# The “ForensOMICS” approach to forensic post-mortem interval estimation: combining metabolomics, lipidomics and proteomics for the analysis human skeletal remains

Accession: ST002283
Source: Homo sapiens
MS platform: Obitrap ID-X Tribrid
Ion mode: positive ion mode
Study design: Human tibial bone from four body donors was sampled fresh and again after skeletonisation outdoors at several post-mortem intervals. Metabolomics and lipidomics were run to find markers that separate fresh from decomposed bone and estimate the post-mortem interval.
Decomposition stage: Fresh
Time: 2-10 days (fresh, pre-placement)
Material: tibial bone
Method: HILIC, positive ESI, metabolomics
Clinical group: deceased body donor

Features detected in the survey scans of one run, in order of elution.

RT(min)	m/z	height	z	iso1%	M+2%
3.56	372.2588	7.3e4	-	-	-
3.56	775.9837	6.0e4	-	-	-
3.56	386.2391	6.0e4	-	-	-
3.57	624.4538	1.7e5	-	-	-
3.57	273.1548	1.6e5	-	-	-
3.57	327.2003	1.5e5	-	-	-
3.57	646.4670	1.5e5	-	-	-
3.57	116.1065	1.2e5	-	-	-
3.57	399.2230	8.0e4	-	-	-
3.57	183.1121	7.8e4	-	-	-
3.57	311.1702	7.4e4	-	-	-
3.57	318.2125	6.8e4	-	-	-
3.58	314.1699	1.3e5	-	-	-
3.58	562.3414	6.9e4	-	-	-
3.59	187.0570	1.9e5	-	-	-
3.59	173.4628	1.9e5	-	-	-
3.59	300.2007	1.9e5	-	-	-
3.59	216.0872	1.8e5	-	-	-
3.59	140.0813	1.5e5	-	-	-
3.59	156.1377	1.3e5	-	-	-
3.59	124.0752	8.2e4	-	-	-
3.59	518.3154	7.4e4	2	55	-
3.59	242.1742	7.4e4	-	-	-
3.59	540.3288	7.1e4	2	47	-
3.59	481.2762	6.2e4	-	-	-
3.59	398.2025	6.1e4	-	-	-
3.60	215.1019	1.6e5	-	-	-
3.60	197.0914	6.4e4	-	-	-
3.61	443.1660	1.2e5	-	-	-
3.62	229.1174	2.4e5	-	-	-
3.62	237.0837	2.1e5	-	-	-
3.62	465.1941	1.0e5	-	-	-
3.62	451.1790	7.8e4	-	-	-
3.63	140.0701	1.0e5	-	-	-
3.65	251.0993	2.7e5	1	17	-
3.65	281.1234	1.3e5	-	-	-
3.66	513.8159	3.9e5	1	15	-
3.66	321.1522	3.8e5	1	15	-
3.66	290.1101	2.9e5	1	15	-
3.66	322.1363	2.8e5	-	-	-
